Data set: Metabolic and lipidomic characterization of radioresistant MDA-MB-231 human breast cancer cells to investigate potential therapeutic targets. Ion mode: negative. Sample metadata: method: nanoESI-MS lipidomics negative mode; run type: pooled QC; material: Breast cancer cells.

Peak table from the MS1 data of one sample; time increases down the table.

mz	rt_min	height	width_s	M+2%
582.7	0.25	7.4e3	6	-
606.9	0.25	5.9e3	8	-
809.6	0.25	3.7e3	4	-
579.6	0.25	3.7e3	4	-
746.5	0.25	3.3e3	7	-
619.1	0.25	2.9e3	11	-
790.4	0.25	6.7e3	3	-
774.7	0.25	3.9e3	4	-
577.1	0.25	3.3e3	4	-
748.6	0.25	7.2e3	5	-
863.7	0.25	6.7e3	3	-
818.4	0.25	6.0e3	4	-
757.9	0.25	4.7e3	1	-
810.9	0.25	3.4e3	3	-
886.2	0.25	3.2e3	1	-
883.7	0.25	3.1e3	3	-
844.4	0.25	3.1e3	7	-
592.1	0.26	5.3e3	6	-
1066.5	0.26	4.2e3	16	-
508.7	0.26	4.0e3	2	-
1065.5	0.26	3.8e3	9	-
718.6	0.26	6.7e3	9	-
557.2	0.26	5.6e3	4	-
1040.6	0.26	5.1e3	8	-
534.0	0.26	3.9e3	7	-
598.2	0.26	3.7e3	6	-
818.8	0.26	3.5e3	1	-
1088.3	0.26	3.0e3	8	-
862.6	0.26	3.0e3	3	-
812.4	0.26	2.8e3	3	-
595.6	0.26	4.9e3	4	-
775.7	0.26	4.4e3	2	-
579.2	0.26	4.4e3	3	-
834.5	0.26	4.3e3	2	-
593.1	0.26	3.7e3	9	-
1014.6	0.26	3.4e3	8	-
548.2	0.26	2.9e3	5	-
633.4	0.26	2.8e3	1	-
616.3	0.26	6.8e3	2	-
538.6	0.26	5.5e3	5	-
631.0	0.26	3.7e3	7	-
789.5	0.26	6.9e3	12	-
582.2	0.26	5.9e3	6	-
632.9	0.26	4.4e3	8	-
863.9	0.26	4.3e3	2	-
591.0	0.26	4.3e3	9	-
719.6	0.26	4.1e3	5	-
615.3	0.26	3.4e3	3	-
1040.4	0.26	3.1e3	1	-
558.5	0.27	5.6e3	3	-
624.0	0.27	3.1e3	11	-
1069.1	0.27	2.9e3	10	-
577.9	0.27	6.3e3	7	-
588.3	0.27	5.6e3	4	-
1062.6	0.27	3.6e3	6	-
576.0	0.27	5.6e3	5	-
611.3	0.27	5.2e3	1	-
888.7	0.27	3.8e3	3	-
776.6	0.27	3.6e3	2	-
837.5	0.27	3.0e3	3	-
616.1	0.27	7.3e3	7	-
1064.8	0.27	3.1e3	1	-
557.7	0.27	3.1e3	2	-
512.1	0.27	2.8e3	15	-
1087.2	0.27	2.8e3	9	-
568.1	0.28	6.4e3	9	-
790.6	0.28	5.8e3	1	-
511.3	0.28	4.9e3	3	-
784.1	0.28	4.8e3	7	-
552.2	0.28	3.9e3	3	-
597.4	0.28	3.6e3	4	-
638.1	0.28	3.1e3	1	-
747.7	0.28	6.7e3	2	-
861.3	0.28	3.1e3	1	-
1060.0	0.28	2.9e3	8	-
511.1	0.28	6.4e3	12	-
556.9	0.28	5.6e3	8	-
1066.5	0.28	4.3e3	5	-
722.5	0.28	4.0e3	3	-
604.9	0.28	3.1e3	4	-
886.6	0.28	6.3e3	7	-
611.1	0.28	6.3e3	5	-
597.8	0.28	4.1e3	9	-
784.5	0.28	3.4e3	3	-
637.2	0.28	3.0e3	7	-
804.5	0.28	3.1e3	12	-
1042.4	0.28	2.8e3	2	-
830.8	0.28	2.8e3	5	-
887.6	0.29	6.4e3	2	-
776.7	0.29	4.0e3	1	-
805.0	0.29	2.9e3	1	-
596.5	0.29	6.6e3	3	-
863.6	0.29	6.5e3	5	-
581.1	0.29	4.0e3	6	-
640.3	0.29	3.7e3	7	-
1015.6	0.29	3.3e3	2	-
639.3	0.29	3.1e3	6	-
561.5	0.29	6.7e3	4	-
609.5	0.29	6.1e3	4	-
836.6	0.29	4.4e3	8	-
1063.6	0.29	3.6e3	8	-
766.6	0.29	3.5e3	5	-
569.1	0.29	3.3e3	6	-
783.3	0.29	3.3e3	9	-
762.6	0.29	2.8e3	3	-
582.9	0.29	7.3e3	2	-
594.8	0.29	4.1e3	1	-
833.9	0.29	4.1e3	21	-
816.4	0.29	3.3e3	8	-
599.1	0.29	2.9e3	6	-
582.4	0.29	6.5e3	11	-
614.5	0.29	3.0e3	3	-
508.1	0.29	2.8e3	9	-
567.0	0.30	6.3e3	12	-
551.0	0.30	4.1e3	7	-
761.3	0.30	6.7e3	3	-
595.1	0.30	6.3e3	3	-
607.1	0.30	5.6e3	6	-
606.9	0.30	5.3e3	7	-
589.0	0.30	4.3e3	7	-
632.5	0.30	4.3e3	12	-
1012.5	0.30	4.2e3	3	-
1042.4	0.30	3.1e3	5	-
616.7	0.30	2.9e3	2	-
837.4	0.30	2.8e3	4	-
1037.1	0.30	2.8e3	4	-
746.6	0.30	2.8e3	8	-
719.6	0.30	4.7e3	4	-
750.6	0.30	4.1e3	7	-
888.3	0.30	3.7e3	1	-
618.0	0.30	3.4e3	7	-
1084.7	0.30	3.3e3	6	-
835.0	0.30	2.8e3	4	-
1112.7	0.30	2.8e3	1	-
568.2	0.30	7.0e3	3	-
538.5	0.30	6.7e3	24	-
590.2	0.30	5.4e3	7	-
758.1	0.30	4.9e3	10	-
861.6	0.30	4.7e3	10	-
556.5	0.30	4.6e3	3	-
1067.6	0.30	3.7e3	3	-
551.4	0.30	3.4e3	1	-
804.6	0.30	3.2e3	10	-
507.2	0.30	3.0e3	4	-
611.5	0.31	5.1e3	3	-
588.2	0.31	5.0e3	1	-
750.5	0.31	4.2e3	5	-
834.6	0.31	4.0e3	2	-
1038.2	0.31	3.4e3	9	-
600.6	0.31	3.2e3	6	-
636.2	0.31	3.2e3	8	-
629.9	0.31	3.0e3	17	-
626.2	0.31	2.9e3	5	-
635.1	0.31	2.8e3	3	-
567.3	0.31	6.3e3	3	-
599.8	0.31	4.3e3	8	-
593.2	0.31	4.2e3	12	-
615.5	0.31	3.3e3	2	-
608.3	0.31	7.3e3	8	-
608.0	0.31	6.5e3	5	-
510.7	0.31	4.7e3	3	-
833.4	0.31	3.6e3	4	-
883.6	0.31	3.5e3	4	-
831.3	0.31	2.8e3	3	-
1087.8	0.31	2.8e3	9	-
538.3	0.31	7.1e3	24	-
790.4	0.31	5.6e3	6	-
819.4	0.31	5.1e3	10	-
606.4	0.31	4.8e3	5	-
613.8	0.31	4.3e3	5	-
1066.6	0.31	4.1e3	15	-
642.2	0.31	3.4e3	9	-
721.6	0.31	3.4e3	2	-
889.7	0.31	3.2e3	3	-
835.2	0.31	3.1e3	2	-
887.6	0.31	6.9e3	5	-
606.0	0.31	4.1e3	6	-
606.0	0.31	3.9e3	3	-
887.0	0.31	3.8e3	1	-
565.7	0.32	7.2e3	1	-
592.1	0.32	6.0e3	4	-
540.1	0.32	4.3e3	6	-
862.5	0.32	3.0e3	6	-
1040.2	0.32	3.0e3	3	-
617.8	0.32	2.9e3	1	-
1089.0	0.32	2.9e3	8	-
550.1	0.32	4.4e3	6	-
534.1	0.32	4.3e3	4	-
600.0	0.32	3.8e3	12	-
511.6	0.32	3.6e3	3	-
1061.6	0.32	3.5e3	2	-
623.0	0.32	3.0e3	9	-
1059.3	0.32	2.9e3	2	-
588.9	0.32	4.6e3	7	-
864.6	0.32	4.2e3	6	-
642.1	0.32	4.1e3	2	-
1040.4	0.32	4.1e3	12	-
1038.9	0.32	3.6e3	27	-
766.6	0.32	4.6e3	2	-
549.9	0.32	4.3e3	4	-
1086.6	0.32	2.8e3	11	-
761.8	0.32	4.9e3	2	-
783.7	0.32	4.1e3	4	-
1041.8	0.32	3.3e3	2	-
814.6	0.32	3.0e3	3	-
888.6	0.33	3.9e3	3	-
1065.0	0.33	3.8e3	20	-
718.3	0.33	3.5e3	1	-
792.3	0.33	3.0e3	4	-
622.1	0.33	2.9e3	13	-
596.2	0.33	7.0e3	8	-
509.1	0.33	6.0e3	7	-
579.0	0.33	3.9e3	7	-
831.3	0.33	3.7e3	1	-
581.4	0.33	3.4e3	15	-
832.1	0.33	3.2e3	11	-
845.5	0.33	3.1e3	9	-
606.7	0.33	6.1e3	1	-
592.5	0.33	4.6e3	1	-
762.3	0.33	3.7e3	4	-
533.0	0.33	3.6e3	5	-
569.1	0.33	3.4e3	11	-
745.6	0.33	3.2e3	4	-
1062.6	0.33	3.5e3	5	-
1043.5	0.33	3.2e3	2	-
886.6	0.34	6.7e3	2	-
784.1	0.34	4.5e3	5	-
1038.5	0.34	3.6e3	11	-
617.5	0.34	3.4e3	3	-
812.4	0.34	3.4e3	7	-
804.5	0.34	3.1e3	6	-
792.5	0.34	2.9e3	3	-
634.5	0.34	2.8e3	18	-
578.1	0.34	7.0e3	7	-
632.0	0.34	3.9e3	5	-
1039.6	0.34	3.8e3	14	-
590.7	0.34	3.7e3	5	-
722.6	0.34	3.2e3	6	-
1088.5	0.34	2.9e3	11	-
609.7	0.34	5.9e3	10	-
888.7	0.34	4.8e3	4	-
598.2	0.34	3.3e3	10	-
560.8	0.34	6.0e3	1	-
580.2	0.34	5.6e3	5	-
836.3	0.34	3.9e3	4	-
722.5	0.34	3.8e3	2	-
566.7	0.34	3.8e3	2	-
1041.6	0.34	3.6e3	9	-
614.7	0.34	3.6e3	6	-
626.0	0.34	3.3e3	6	-
791.4	0.34	3.0e3	7	-
594.9	0.34	5.4e3	7	-
576.1	0.34	5.3e3	13	-
844.4	0.34	3.9e3	5	-
831.7	0.34	3.7e3	16	-
630.3	0.34	3.4e3	7	-
619.0	0.34	3.0e3	9	-
539.3	0.35	5.3e3	2	-
534.3	0.35	4.8e3	2	-
558.2	0.35	4.6e3	9	-
805.6	0.35	3.7e3	18	-
1062.0	0.35	3.3e3	2	-
578.4	0.35	4.6e3	1	-
552.2	0.35	4.4e3	7	-
883.6	0.35	3.2e3	5	-
818.4	0.35	7.1e3	10	-
597.1	0.35	3.9e3	4	-
608.1	0.35	7.2e3	3	-
807.3	0.35	6.9e3	2	-
534.0	0.35	4.4e3	4	-
591.9	0.35	4.3e3	2	-
631.9	0.35	4.2e3	7	-
1067.2	0.35	4.2e3	3	-
721.6	0.35	3.8e3	3	-
1061.3	0.35	3.1e3	1	-
783.5	0.35	2.9e3	3	-
578.1	0.36	7.1e3	10	-
511.0	0.36	5.9e3	9	-
719.6	0.36	4.1e3	3	-
761.7	0.36	4.0e3	1	-
1064.9	0.36	3.6e3	8	-
1065.1	0.36	3.2e3	3	-
556.8	0.36	4.8e3	7	-
595.5	0.36	4.8e3	1	-
810.6	0.36	3.9e3	3	-
510.1	0.36	3.3e3	5	-
764.4	0.36	3.0e3	7	-
751.6	0.36	2.9e3	9	-
616.1	0.36	7.2e3	8	-
886.6	0.36	7.2e3	3	-
863.6	0.36	5.8e3	3	-
758.1	0.36	5.5e3	5	-
587.8	0.36	5.3e3	8	-
834.3	0.36	4.1e3	1	-
693.5	0.36	3.4e3	3	-
632.6	0.36	3.3e3	3	-
634.2	0.36	3.0e3	3	-
582.7	0.36	6.5e3	10	-
589.9	0.36	5.4e3	1	-
861.6	0.36	4.8e3	6	-
836.6	0.36	4.4e3	6	-
1060.4	0.36	3.1e3	14	-
507.1	0.36	3.0e3	11	-
624.0	0.36	3.0e3	7	-
817.9	0.36	2.9e3	6	-
590.3	0.37	5.0e3	1	-
590.1	0.37	4.9e3	11	-
833.4	0.37	4.7e3	3	-
861.7	0.37	4.7e3	7	-
582.1	0.37	4.7e3	3	-
1067.4	0.37	4.2e3	8	-
749.6	0.37	3.1e3	4	-
1038.7	0.37	3.1e3	2	-
595.3	0.37	6.5e3	8	-
559.7	0.37	6.5e3	8	-
565.9	0.37	6.3e3	1	-
835.6	0.37	6.2e3	7	-
834.6	0.37	4.1e3	4	-
511.3	0.37	4.1e3	3	-
776.5	0.37	3.6e3	8	-
606.1	0.37	3.3e3	1	-
550.1	0.37	5.0e3	8	-
1067.1	0.37	4.5e3	14	-
616.7	0.37	4.3e3	8	-
837.6	0.37	3.5e3	1	-
610.0	0.37	6.7e3	4	-
595.8	0.37	4.8e3	9	-
719.5	0.37	4.4e3	3	-
600.2	0.37	3.7e3	4	-
1064.7	0.37	3.6e3	11	-
1068.6	0.37	3.4e3	10	-
1028.4	0.37	3.4e3	1	-
750.5	0.37	3.3e3	2	-
817.5	0.37	3.1e3	2	-
913.6	0.37	2.9e3	2	-
558.8	0.38	6.3e3	1	-
758.7	0.38	4.1e3	10	-
889.7	0.38	3.6e3	8	-
832.3	0.38	3.6e3	6	-
509.9	0.38	3.2e3	3	-
635.0	0.38	3.1e3	8	-
639.4	0.38	3.0e3	7	-
648.3	0.38	2.8e3	1	-
583.9	0.38	6.4e3	2	-
606.8	0.38	5.2e3	2	-
579.1	0.38	4.1e3	6	-
810.6	0.38	3.4e3	5	-
1012.6	0.38	2.9e3	7	-
620.1	0.38	2.8e3	6	-
636.8	0.38	2.8e3	8	-
615.1	0.38	3.9e3	12	-
864.7	0.38	3.9e3	5	-
875.7	0.38	3.0e3	3	-
626.2	0.38	3.0e3	6	-
612.1	0.38	6.7e3	14	-
593.5	0.38	4.3e3	3	-
588.9	0.38	4.2e3	8	-
1064.3	0.38	3.8e3	9	-
549.1	0.38	3.5e3	7	-
831.5	0.38	3.2e3	1	-
775.4	0.38	3.1e3	7	-
1039.8	0.38	3.0e3	4	-
821.6	0.38	2.9e3	5	-
1059.2	0.38	2.9e3	2	-
790.5	0.38	4.9e3	2	-
810.1	0.38	4.6e3	8	-
746.5	0.38	2.9e3	6	-
884.7	0.38	2.8e3	2	-
576.1	0.39	5.7e3	10	-
783.9	0.39	4.6e3	1	-
640.0	0.39	4.1e3	8	-
809.9	0.39	3.9e3	16	-
1063.8	0.39	3.2e3	3	-
773.6	0.39	3.1e3	7	-
761.4	0.39	6.6e3	12	-
534.3	0.39	4.8e3	2	-
773.6	0.39	3.5e3	3	-
1087.3	0.39	3.4e3	8	-
887.6	0.39	7.1e3	5	-
761.0	0.39	6.4e3	3	-
552.1	0.39	4.6e3	7	-
580.4	0.39	4.4e3	1	-
774.5	0.39	3.6e3	11	-
816.3	0.39	3.5e3	7	-
512.2	0.39	2.9e3	5	-
718.7	0.39	5.4e3	1	-
632.9	0.39	4.5e3	24	-
750.5	0.39	4.0e3	5	-
618.0	0.39	3.5e3	8	-
777.6	0.39	2.9e3	5	-
634.6	0.39	2.8e3	11	-
592.2	0.39	6.4e3	5	-
606.9	0.39	5.9e3	11	-
864.5	0.39	4.1e3	2	-
1037.1	0.40	3.3e3	4	-
1070.6	0.40	3.1e3	6	-
575.7	0.40	2.9e3	1	-
807.4	0.40	6.6e3	4	-
592.1	0.40	6.1e3	7	-
718.6	0.40	6.0e3	3	-
